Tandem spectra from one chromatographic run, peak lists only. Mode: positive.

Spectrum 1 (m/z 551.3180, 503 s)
≤ 5 %: 393.186, 421.187, 450.255, 451.270, 478.259, 493.241, 495.252, 496.265, 548.359, 549.376 | 5–20 %: 449.250, 477.247, 549.301 | > 50 %: 551.318

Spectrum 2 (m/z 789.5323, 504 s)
≤ 5 %: 133.085, 177.113, 309.276, 310.281, 337.104, 365.133, 445.230, 475.315, 551.309, 552.320, 787.442, 787.510, 787.557 | > 50 %: 789.532

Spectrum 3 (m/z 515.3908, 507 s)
≤ 5 %: 233.075 | 5–20 %: 513.333 | > 50 %: 515.391

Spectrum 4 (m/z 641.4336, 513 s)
≤ 5 %: 117.091, 175.130, 233.176, 297.276, 305.153, 325.196, 337.102, 447.287, 505.314, 563.382, 621.407, 638.425, 638.912, 639.335, 639.415, 639.888 | > 50 %: 641.432

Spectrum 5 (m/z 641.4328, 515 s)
≤ 5 %: 99.080, 117.092, 157.120, 175.131, 233.174, 297.275, 325.200, 326.202, 331.210, 337.103, 389.255, 447.290, 505.338, 563.377, 621.420, 622.428, 638.356, 638.425, 639.368, 639.409 | > 50 %: 641.433

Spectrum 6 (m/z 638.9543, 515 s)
5–20 %: 87.044, 133.084, 186.121, 305.150, 309.279, 310.285, 313.194, 326.200, 338.114, 448.300, 505.340, 621.420, 635.422, 637.351 | 20–50 %: 117.090, 175.130, 389.254, 447.292, 563.369, 637.407 | > 50 %: 325.198, 337.101

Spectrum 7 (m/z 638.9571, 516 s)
20–50 %: 99.078, 115.072, 157.097, 175.133, 186.125, 233.173, 313.201, 326.202, 331.209, 338.104, 371.240, 447.303, 505.333, 563.377, 621.419, 637.378, 637.449 | > 50 %: 117.091, 325.196, 337.102, 389.250

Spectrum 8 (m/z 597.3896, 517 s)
≤ 5 %: 595.381 | 5–20 %: 261.130, 574.386, 595.417 | > 50 %: 597.388

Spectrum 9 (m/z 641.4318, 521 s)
≤ 5 %: 117.092, 175.134, 283.260, 305.154, 326.197, 338.105, 447.290, 590.879, 621.413, 639.385, 639.414, 639.458, 639.919 | 5–20 %: 325.200, 337.102 | > 50 %: 641.432

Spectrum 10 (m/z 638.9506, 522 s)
5–20 %: 117.091, 326.195, 389.252, 635.410, 636.436, 637.344 | 20–50 %: 635.443, 637.419 | > 50 %: 325.198, 337.103

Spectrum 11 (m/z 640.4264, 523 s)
≤ 5 %: 115.076, 117.092, 305.159, 326.198, 338.107, 637.347, 637.436, 637.514, 638.352 | 5–20 %: 337.106 | 20–50 %: 325.196 | > 50 %: 640.428

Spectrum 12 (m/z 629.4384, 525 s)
≤ 5 %: 231.156, 387.234, 574.387 | 5–20 %: 115.074, 603.411, 603.913, 627.912 | 20–50 %: 627.412 | > 50 %: 626.412, 626.911

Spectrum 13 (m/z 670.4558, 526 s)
≤ 5 %: 117.091, 157.101, 175.131, 186.123, 233.174, 313.200, 325.196, 326.200, 331.206, 337.110, 365.134, 389.250, 447.292, 505.342, 563.369, 621.418, 667.398, 667.511, 667.952, 668.412, 668.531 | > 50 %: 670.456

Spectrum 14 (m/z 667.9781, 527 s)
5–20 %: 331.202 | 20–50 %: 157.108, 186.124, 233.169, 313.194, 325.199, 337.101, 366.140, 447.293, 505.339, 563.375, 621.418, 622.020, 664.461, 665.484 | > 50 %: 117.092, 175.133, 365.143, 389.250

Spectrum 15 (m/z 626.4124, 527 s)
≤ 5 %: 622.029 | 5–20 %: 541.009, 626.412 | 20–50 %: 624.033 | > 50 %: 623.032

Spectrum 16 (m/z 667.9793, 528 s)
20–50 %: 157.102, 215.145, 233.174, 255.152, 313.197, 325.198, 331.207, 337.101, 371.246, 448.296, 487.331, 564.375, 621.423, 622.437, 664.457 | > 50 %: 117.094, 175.132, 365.135, 389.249, 447.292, 505.336, 563.375, 665.436

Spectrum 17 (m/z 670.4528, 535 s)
≤ 5 %: 115.076, 117.091, 197.008, 233.170, 271.081, 366.135, 407.208, 667.512 | 5–20 %: 325.194, 365.138, 667.402, 668.429 | > 50 %: 670.454

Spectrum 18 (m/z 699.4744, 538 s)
≤ 5 %: 117.090, 157.102, 175.131, 186.126, 233.175, 311.291, 331.208, 349.188, 389.250, 447.290, 459.321, 505.335, 506.331, 563.379, 621.412, 622.418, 679.457, 697.464 | > 50 %: 699.475

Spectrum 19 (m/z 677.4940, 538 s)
≤ 5 %: 99.080 | 5–20 %: 87.044, 108.086, 115.074, 117.091, 137.105, 157.122, 175.133, 338.105 | 20–50 %: 366.137 | > 50 %: 337.104, 365.135

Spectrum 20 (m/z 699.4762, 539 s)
≤ 5 %: 117.091, 157.102, 175.131, 186.127, 233.170, 313.201, 331.209, 337.100, 371.235, 389.249, 447.294, 448.294, 503.313, 505.338, 563.375, 621.417, 679.454, 697.463 | > 50 %: 699.474

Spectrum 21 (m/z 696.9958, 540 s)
5–20 %: 115.075, 215.141, 365.136, 506.335, 692.161 | 20–50 %: 99.082, 186.125, 233.175, 255.152, 313.195, 331.204, 337.104, 371.242, 429.281, 448.290, 459.324, 621.426, 679.455, 680.450, 693.465 | > 50 %: 117.090, 157.101, 175.133, 389.247, 447.294, 505.332, 563.366, 695.462

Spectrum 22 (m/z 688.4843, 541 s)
5–20 %: 255.156, 390.252, 487.320, 503.320, 561.357, 564.374 | 20–50 %: 99.081, 115.076, 157.104, 186.122, 233.173, 313.199, 331.210, 371.239, 429.281, 445.274, 448.295, 506.336, 622.423, 680.462 | > 50 %: 117.091, 175.133, 389.250, 447.293, 505.333, 563.375, 621.418, 679.459

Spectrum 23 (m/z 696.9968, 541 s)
20–50 %: 99.080, 115.073, 157.103, 176.136, 233.172, 311.296, 313.198, 331.208, 337.103, 448.305, 545.358, 564.369, 622.416, 693.454, 695.458, 695.495 | > 50 %: 117.089, 175.132, 186.123, 384.328, 389.246, 401.352, 447.290, 505.340, 563.375, 621.417, 679.452, 694.449

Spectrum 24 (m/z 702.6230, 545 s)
≤ 5 %: 666.597 | 5–20 %: 365.135, 385.329, 401.353, 402.358, 665.601, 698.969, 700.981 | 20–50 %: 384.326, 700.479 | > 50 %: 699.474, 699.976

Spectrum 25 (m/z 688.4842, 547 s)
≤ 5 %: 545.372 | 5–20 %: 81.033, 99.080, 117.092, 175.133, 311.184, 313.196, 329.195, 337.104, 387.238, 389.251, 429.281, 445.274, 447.292, 503.319, 505.332, 561.367, 563.372, 619.401, 621.420, 661.956, 677.445, 679.459, 684.457 | 20–50 %: 115.075, 685.960 | > 50 %: 684.952, 685.453

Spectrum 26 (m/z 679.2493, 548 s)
5–20 %: 117.090, 338.106, 381.381, 645.634, 677.442 | 20–50 %: 337.103, 366.137 | > 50 %: 365.135

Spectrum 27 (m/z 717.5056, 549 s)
5–20 %: 255.156, 371.243 | 20–50 %: 99.080, 115.076, 157.103, 157.118, 186.122, 233.173, 313.198, 331.206, 380.245, 390.255, 409.263, 429.280, 438.286, 448.293, 467.308, 496.331, 506.332, 525.337, 679.460 | > 50 %: 117.091, 175.130, 389.250, 447.294, 505.335, 563.376, 621.418

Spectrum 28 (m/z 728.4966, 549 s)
≤ 5 %: 117.091, 157.123, 175.133, 233.171, 337.105, 389.252, 447.292, 505.338, 563.377, 621.420, 622.418, 679.465, 724.965, 725.978, 726.838 | 5–20 %: 725.491, 725.827, 726.162, 726.499 | > 50 %: 728.496

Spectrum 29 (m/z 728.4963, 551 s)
≤ 5 %: 115.075, 117.091, 157.101, 175.131, 186.123, 233.176, 331.208, 389.250, 447.284, 505.337, 563.375, 621.417, 679.455, 680.455, 724.964, 726.498, 726.828 | 5–20 %: 725.494, 725.828, 726.164 | > 50 %: 728.496

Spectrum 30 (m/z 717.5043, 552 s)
5–20 %: 99.081, 291.217, 390.255, 409.266, 429.284, 506.338, 561.363, 603.404, 622.425 | 20–50 %: 115.076, 157.104, 157.118, 186.122, 233.174, 313.198, 331.207, 371.238, 448.295, 564.376, 679.458, 680.463 | > 50 %: 117.090, 175.131, 389.251, 447.293, 505.333, 563.375, 621.417

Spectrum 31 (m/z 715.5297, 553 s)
5–20 %: 99.080, 255.155, 380.248, 429.282, 445.277, 496.330, 503.317, 561.358, 564.378, 680.463 | 20–50 %: 115.075, 157.105, 186.123, 233.173, 313.198, 331.208, 371.241, 448.299, 506.335, 622.421 | > 50 %: 117.091, 175.132, 389.251, 447.292, 505.333, 563.375, 621.416, 679.457

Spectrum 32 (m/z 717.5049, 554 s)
5–20 %: 157.102, 371.241, 387.234, 390.255, 619.406, 622.419, 680.459 | 20–50 %: 115.075, 157.120, 175.132, 186.123, 233.172, 313.198, 331.210, 438.286, 445.277, 448.299, 503.317, 506.338, 561.360, 564.379, 621.414 | > 50 %: 117.091, 389.250, 447.292, 505.336, 563.379, 679.457

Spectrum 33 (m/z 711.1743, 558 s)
5–20 %: 166.128, 195.150, 291.215, 329.189, 371.236, 387.229, 505.325, 679.456, 707.479 | 20–50 %: 87.044, 99.081, 101.097, 137.105, 157.123, 233.172, 331.209, 337.103, 447.295, 563.374, 621.420, 708.403 | > 50 %: 108.085, 115.075, 117.090, 175.133, 365.132, 366.135, 709.410

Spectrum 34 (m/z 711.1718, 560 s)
5–20 %: 564.386, 690.472, 707.962 | 20–50 %: 87.044, 99.079, 108.084, 115.075, 137.105, 157.101, 157.121, 215.143, 233.174, 337.104, 366.137, 367.138, 389.247, 447.294, 505.334, 563.369, 621.419, 679.459, 690.980, 708.500 | > 50 %: 117.090, 166.129, 175.133, 365.137, 709.409

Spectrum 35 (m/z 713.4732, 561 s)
≤ 5 %: 87.044, 99.081, 137.107, 157.122, 173.117, 233.174, 313.192, 331.202, 337.105, 371.241, 387.235, 448.297, 622.420, 690.469, 690.974, 711.417 | 5–20 %: 108.086, 115.073, 117.089, 166.127, 175.132, 389.246, 447.289, 505.336, 563.378, 621.418, 679.457 | > 50 %: 713.471

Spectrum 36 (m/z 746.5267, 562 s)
5–20 %: 99.080, 255.156, 371.236, 390.253, 561.362, 738.505 | 20–50 %: 115.075, 157.103, 157.120, 186.123, 233.174, 313.197, 331.208, 448.295, 506.337, 564.373, 622.423, 680.466, 737.505, 744.844 | > 50 %: 117.091, 175.132, 389.250, 447.290, 505.334, 563.375, 621.418, 679.459

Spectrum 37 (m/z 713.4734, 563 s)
≤ 5 %: 87.043, 157.100, 157.125, 337.105, 371.238, 380.249, 387.235, 409.270, 429.282, 438.293, 467.303, 679.457 | 5–20 %: 108.085, 115.075, 117.090, 137.106, 166.127, 175.131, 186.124, 233.173, 389.249, 447.292, 505.338, 563.380, 621.416, 690.469, 711.428 | > 50 %: 713.473

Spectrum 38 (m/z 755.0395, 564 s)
5–20 %: 503.312, 622.412 | 20–50 %: 157.102, 215.141, 233.174, 244.167, 255.154, 313.195, 387.235, 390.252, 448.297, 506.336, 561.363, 564.380, 619.410, 680.465, 737.501, 738.505, 751.523 | > 50 %: 117.091, 175.131, 186.124, 389.249, 447.289, 505.335, 563.379, 621.427, 679.456

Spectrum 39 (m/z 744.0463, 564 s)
5–20 %: 387.237, 390.256, 429.278, 506.334, 619.407 | 20–50 %: 99.081, 115.075, 157.103, 186.124, 233.175, 313.199, 331.210, 445.277, 448.295, 503.318, 561.360, 564.378, 622.418, 737.500, 738.506 | > 50 %: 117.090, 175.131, 389.250, 447.292, 505.333, 563.375, 621.417, 679.458

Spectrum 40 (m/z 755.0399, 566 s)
20–50 %: 157.103, 186.125, 206.138, 215.145, 233.174, 273.183, 313.197, 331.210, 337.101, 371.239, 390.247, 445.274, 448.295, 506.335, 564.378, 619.407, 622.424, 677.451, 679.456 | > 50 %: 115.076, 117.091, 175.133, 389.247, 447.290, 505.335, 563.375, 621.417, 737.500

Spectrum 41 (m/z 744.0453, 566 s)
5–20 %: 448.296 | 20–50 %: 99.081, 157.104, 157.122, 186.124, 233.174, 313.198, 331.210, 371.243, 387.236, 445.277, 503.320, 506.339, 561.358, 619.402, 622.422, 737.501, 738.501, 742.495 | > 50 %: 115.075, 117.091, 175.132, 389.248, 447.291, 505.336, 563.377, 621.418, 679.460

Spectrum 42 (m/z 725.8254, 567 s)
≤ 5 %: 157.115, 337.100, 371.242, 409.270, 505.338, 506.338, 621.415 | 5–20 %: 87.048, 115.075, 117.091, 137.105, 175.133, 233.170, 389.249, 438.293, 447.296, 467.303, 496.331, 525.349 | > 50 %: 725.828

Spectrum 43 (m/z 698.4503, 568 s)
≤ 5 %: 675.954, 676.459 | 5–20 %: 175.134, 384.327, 401.351, 675.451 | > 50 %: 698.448

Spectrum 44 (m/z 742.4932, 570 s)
≤ 5 %: 87.044, 99.081, 157.121, 233.174, 313.192, 329.190, 331.209, 487.325, 503.317, 506.338, 561.362, 564.380, 619.399, 677.442, 680.462 | 5–20 %: 115.076, 117.089, 175.131, 387.235, 389.249, 445.276, 447.293, 505.335, 563.374, 621.421, 679.460, 737.510 | > 50 %: 742.493

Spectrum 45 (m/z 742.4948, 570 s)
≤ 5 %: 87.042, 99.080, 157.104, 175.132, 233.175, 331.207, 371.241, 445.279, 446.283, 506.335, 561.358, 619.396, 622.419, 677.440, 679.460, 719.495, 738.503 | 5–20 %: 115.075, 117.090, 387.234, 389.251, 447.289, 503.318, 505.332, 563.372, 621.419, 737.508 | > 50 %: 742.493

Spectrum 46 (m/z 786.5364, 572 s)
≤ 5 %: 99.081, 117.091, 157.101, 157.123, 175.133, 206.141, 233.174, 244.172, 331.212, 337.103, 371.237, 389.251, 447.292, 505.334, 506.334, 563.375, 621.421, 679.452, 737.504 | > 50 %: 786.538

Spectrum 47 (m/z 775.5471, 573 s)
5–20 %: 99.081, 390.254, 503.320, 506.335, 561.364, 619.399, 738.504 | 20–50 %: 115.075, 157.104, 157.120, 186.123, 233.173, 313.197, 331.209, 371.238, 448.295, 564.380, 622.418, 680.460, 737.500 | > 50 %: 117.091, 175.132, 389.249, 447.290, 505.335, 563.375, 621.420, 679.458

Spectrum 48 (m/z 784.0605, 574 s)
5–20 %: 545.364 | 20–50 %: 81.031, 99.079, 115.074, 215.145, 313.200, 371.241, 387.235, 506.335, 564.375, 622.430, 698.958, 725.496, 726.174, 738.505 | > 50 %: 117.091, 157.102, 175.133, 186.123, 233.173, 389.249, 447.292, 505.327, 563.381, 621.417, 679.458, 725.830, 737.496

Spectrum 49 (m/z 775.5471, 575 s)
5–20 %: 291.216, 445.276, 506.338, 561.359 | 20–50 %: 99.080, 115.075, 157.104, 186.123, 233.174, 313.198, 331.209, 371.241, 390.253, 448.297, 503.318, 564.378, 622.422, 680.466, 737.502, 738.503 | > 50 %: 117.091, 175.131, 389.249, 447.293, 505.334, 563.378, 621.419, 679.459

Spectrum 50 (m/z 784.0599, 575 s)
20–50 %: 115.075, 186.121, 215.146, 233.173, 244.161, 313.201, 331.212, 429.278, 445.279, 506.334, 561.355, 564.379, 622.426, 680.469, 725.501, 725.833, 726.162, 738.503 | > 50 %: 117.093, 157.105, 175.132, 389.250, 447.290, 505.333, 563.375, 621.418, 679.462, 737.500

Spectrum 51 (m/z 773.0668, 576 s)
5–20 %: 99.080, 371.237, 387.233, 390.253, 445.277, 622.421 | 20–50 %: 115.075, 157.102, 157.121, 186.124, 233.175, 313.197, 331.207, 448.295, 503.320, 506.336, 561.358, 564.378, 680.463 | > 50 %: 117.091, 175.132, 389.249, 447.292, 505.333, 563.376, 621.417, 679.458, 737.500

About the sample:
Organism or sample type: Homo sapiens
Instrument: maXis
Preparation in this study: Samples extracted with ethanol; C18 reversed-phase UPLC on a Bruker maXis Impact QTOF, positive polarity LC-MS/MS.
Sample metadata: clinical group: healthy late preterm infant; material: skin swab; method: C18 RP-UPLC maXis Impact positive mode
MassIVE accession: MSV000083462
